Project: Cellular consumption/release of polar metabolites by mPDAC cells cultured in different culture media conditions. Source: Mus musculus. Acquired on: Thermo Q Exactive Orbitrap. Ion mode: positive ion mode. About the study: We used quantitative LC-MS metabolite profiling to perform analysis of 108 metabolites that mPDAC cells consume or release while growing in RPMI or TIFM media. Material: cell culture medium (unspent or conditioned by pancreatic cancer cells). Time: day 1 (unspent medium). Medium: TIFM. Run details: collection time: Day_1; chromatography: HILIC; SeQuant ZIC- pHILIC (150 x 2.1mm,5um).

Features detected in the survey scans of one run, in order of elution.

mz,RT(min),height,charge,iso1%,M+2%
119.329,5.18,9.7e4,-,-,-
102.889,5.18,9.4e4,-,-,-
85.200,5.18,8.7e4,-,-,-
155.739,5.18,8.5e4,-,-,-
395.814,5.18,8.3e4,-,-,-
352.199,5.20,6.6e5,-,-,-
310.311,5.20,1.9e5,-,-,-
523.458,5.20,1.3e5,-,-,-
159.435,5.20,1.2e5,-,-,-
301.950,5.20,9.4e4,-,-,-
130.864,5.20,9.0e4,-,-,-
96.145,5.20,7.7e4,-,-,-
184.097,5.22,2.6e5,-,-,-
336.196,5.22,1.9e5,-,-,-
341.255,5.22,9.4e4,-,-,-
341.051,5.22,7.7e4,-,-,-
424.364,5.24,9.9e4,-,-,-
213.114,5.24,8.0e4,-,-,-
117.090,5.26,3.2e5,-,-,-
218.176,5.26,3.2e5,-,-,-
336.327,5.26,1.8e5,-,-,-
251.131,5.26,1.7e5,-,-,-
177.069,5.26,1.6e5,-,-,-
90.092,5.26,1.4e5,-,-,-
353.202,5.26,1.1e5,-,-,-
199.170,5.26,7.7e4,-,-,-
72.699,5.26,5.7e4,-,-,-
242.101,5.28,7.7e5,-,-,-
358.155,5.28,1.4e5,-,-,-
553.786,5.30,1.1e5,-,-,-
304.301,5.30,9.9e4,-,-,-
393.287,5.30,8.4e4,-,-,-
380.338,5.30,8.1e4,-,-,-
108.068,5.30,7.2e4,-,-,-
245.096,5.32,6.2e5,1,14,-
325.155,5.32,3.0e5,-,-,-
220.133,5.32,1.1e5,-,-,-
158.097,5.32,8.9e4,-,-,-
390.322,5.32,8.8e4,-,-,-
242.159,5.32,8.7e4,-,-,-
328.174,5.32,7.2e4,-,-,-
496.422,5.32,6.2e4,-,-,-
121.901,5.32,5.6e4,-,-,-
153.142,5.34,3.0e5,-,-,-
180.103,5.34,4.4e4,-,-,-
198.088,5.36,5.2e5,-,-,-
227.086,5.36,1.3e5,-,-,-
385.198,5.36,1.1e5,-,-,-
354.286,5.36,8.8e4,-,-,-
168.077,5.36,8.4e4,-,-,-
231.125,5.36,8.4e4,-,-,-
469.805,5.36,5.8e4,-,-,-
131.091,5.38,3.1e5,-,-,-
210.051,5.38,2.6e5,-,-,-
424.001,5.38,2.2e5,-,-,-
173.117,5.38,1.1e5,-,-,-
209.154,5.38,8.4e4,-,-,-
259.191,5.38,7.4e4,-,-,-
163.076,5.38,7.1e4,-,-,-
570.458,5.38,7.1e4,-,-,-
340.349,5.38,6.1e4,-,-,-
540.536,5.38,4.7e4,-,-,-
166.065,5.40,4.1e5,-,-,-
132.066,5.40,3.8e5,-,-,-
103.054,5.40,2.4e5,-,-,-
410.175,5.40,2.4e5,-,-,-
134.082,5.40,1.1e5,-,-,-
199.145,5.40,1.1e5,-,-,-
360.180,5.40,1.1e5,-,-,-
135.123,5.40,7.2e4,-,-,-
250.043,5.40,7.1e4,-,-,-
136.043,5.40,6.8e4,-,-,-
638.340,5.40,5.3e4,-,-,-
81.562,5.40,5.2e4,-,-,-
150.225,5.40,5.2e4,-,-,-
93.070,5.40,5.1e4,-,-,-
190.087,5.42,7.5e5,-,-,-
167.084,5.42,6.0e5,-,-,-
91.054,5.42,1.8e5,-,-,-
107.049,5.42,1.3e5,-,-,-
148.076,5.42,1.0e5,-,-,-
264.160,5.42,1.0e5,-,-,-
90.055,5.42,9.6e4,-,-,-
822.687,5.42,9.3e4,-,-,-
159.113,5.42,8.2e4,-,-,-
79.054,5.42,7.8e4,-,-,-
865.304,5.42,7.7e4,-,-,-
388.343,5.42,7.6e4,-,-,-
74.852,5.42,5.8e4,-,-,-
85.201,5.42,4.2e4,-,-,-
149.060,5.44,5.5e5,1,10,-
144.081,5.44,3.6e5,-,-,-
174.113,5.44,2.0e5,-,-,-
454.121,5.44,1.7e5,-,-,-
245.077,5.44,1.5e5,-,-,-
342.203,5.44,1.4e5,-,-,-
172.076,5.44,1.3e5,-,-,-
331.166,5.44,1.3e5,-,-,-
240.171,5.44,1.3e5,-,-,-
504.425,5.44,1.1e5,-,-,-
449.011,5.44,1.1e5,-,-,-
548.298,5.44,1.0e5,-,-,-
392.288,5.44,9.9e4,-,-,-
648.463,5.44,9.0e4,-,-,-
161.108,5.44,8.7e4,-,-,-
168.150,5.44,7.4e4,-,-,-
140.119,5.44,7.2e4,-,-,-
104.427,5.44,7.1e4,-,-,-
395.817,5.44,6.7e4,-,-,-
103.087,5.44,6.5e4,-,-,-
121.078,5.44,6.4e4,-,-,-
330.203,5.44,5.7e4,-,-,-
125.920,5.44,5.1e4,-,-,-
600.470,5.44,5.0e4,-,-,-
72.400,5.44,4.5e4,-,-,-
404.219,5.46,8.8e5,1,23,8
214.091,5.46,8.7e5,1,12,-
128.108,5.46,5.7e5,-,-,-
377.175,5.46,5.1e5,1,25,-
118.065,5.46,4.5e5,-,-,-
274.275,5.46,2.8e5,-,-,-
158.118,5.46,1.9e5,-,-,-
159.498,5.46,1.9e5,-,-,-
306.182,5.46,1.7e5,-,-,-
77.039,5.46,1.6e5,-,-,-
315.159,5.46,1.5e5,-,-,-
212.106,5.46,1.5e5,-,-,-
226.181,5.46,1.4e5,-,-,-
135.076,5.46,1.1e5,-,-,-
204.107,5.46,1.1e5,-,-,-
204.124,5.46,7.9e4,-,-,-
208.139,5.46,7.0e4,-,-,-
263.136,5.46,7.0e4,-,-,-
753.774,5.46,6.8e4,-,-,-
167.009,5.46,6.6e4,-,-,-
268.105,5.46,5.5e4,-,-,-
90.043,5.46,5.0e4,-,-,-
196.081,5.46,4.8e4,-,-,-
166.066,5.48,6.4e5,-,-,-
131.050,5.48,5.8e5,-,-,-
166.075,5.48,3.7e5,-,-,-
166.109,5.48,2.9e5,-,-,-
166.101,5.48,2.7e5,-,-,-
257.150,5.48,1.8e5,-,-,-
244.064,5.48,1.7e5,-,-,-
371.033,5.48,1.5e5,-,-,-
168.069,5.48,1.1e5,-,-,-
344.229,5.48,1.0e5,-,-,-
191.090,5.48,9.5e4,-,-,-
662.501,5.48,9.5e4,-,-,-
158.093,5.48,9.1e4,-,-,-
142.134,5.48,9.0e4,-,-,-
244.119,5.48,8.3e4,-,-,-
247.141,5.48,8.2e4,-,-,-
424.009,5.48,8.0e4,-,-,-
98.807,5.48,7.0e4,-,-,-
401.248,5.48,7.0e4,-,-,-
197.557,5.48,6.9e4,-,-,-
275.104,5.48,6.9e4,-,-,-
85.198,5.48,5.7e4,-,-,-
98.812,5.48,5.5e4,-,-,-
138.022,5.48,5.0e4,-,-,-
503.422,5.50,2.8e5,-,-,-
189.149,5.50,1.1e5,-,-,-
312.401,5.50,6.3e4,-,-,-
230.140,5.52,1.8e5,-,-,-
130.087,5.52,1.2e5,-,-,-
189.124,5.52,1.1e5,-,-,-
104.062,5.52,1.0e5,-,-,-
171.139,5.52,9.5e4,-,-,-
383.218,5.52,9.4e4,-,-,-
176.093,5.52,9.4e4,-,-,-
332.172,5.52,8.5e4,-,-,-
359.145,5.52,6.8e4,-,-,-
216.067,5.52,6.3e4,-,-,-
437.021,5.52,6.0e4,-,-,-
210.113,5.52,5.8e4,-,-,-
234.078,5.54,6.4e5,-,-,-
166.106,5.54,2.7e5,-,-,-
214.100,5.54,1.5e5,-,-,-
464.193,5.54,9.3e4,-,-,-
187.108,5.54,8.3e4,-,-,-
174.076,5.54,7.9e4,-,-,-
556.364,5.54,7.7e4,-,-,-
325.129,5.54,6.8e4,-,-,-
304.213,5.54,5.6e4,-,-,-
208.109,5.54,5.4e4,-,-,-
165.076,5.56,7.7e5,-,-,-
289.041,5.56,2.9e5,-,-,-
237.137,5.56,2.0e5,-,-,-
145.098,5.56,1.2e5,-,-,-
257.170,5.56,1.2e5,-,-,-
195.089,5.56,9.7e4,-,-,-
166.118,5.56,8.5e4,-,-,-
163.108,5.56,8.1e4,-,-,-
169.098,5.56,7.8e4,-,-,-
284.332,5.56,7.1e4,-,-,-
86.060,5.58,2.0e5,-,-,-
245.150,5.58,1.0e5,-,-,-
147.066,5.58,7.5e4,-,-,-
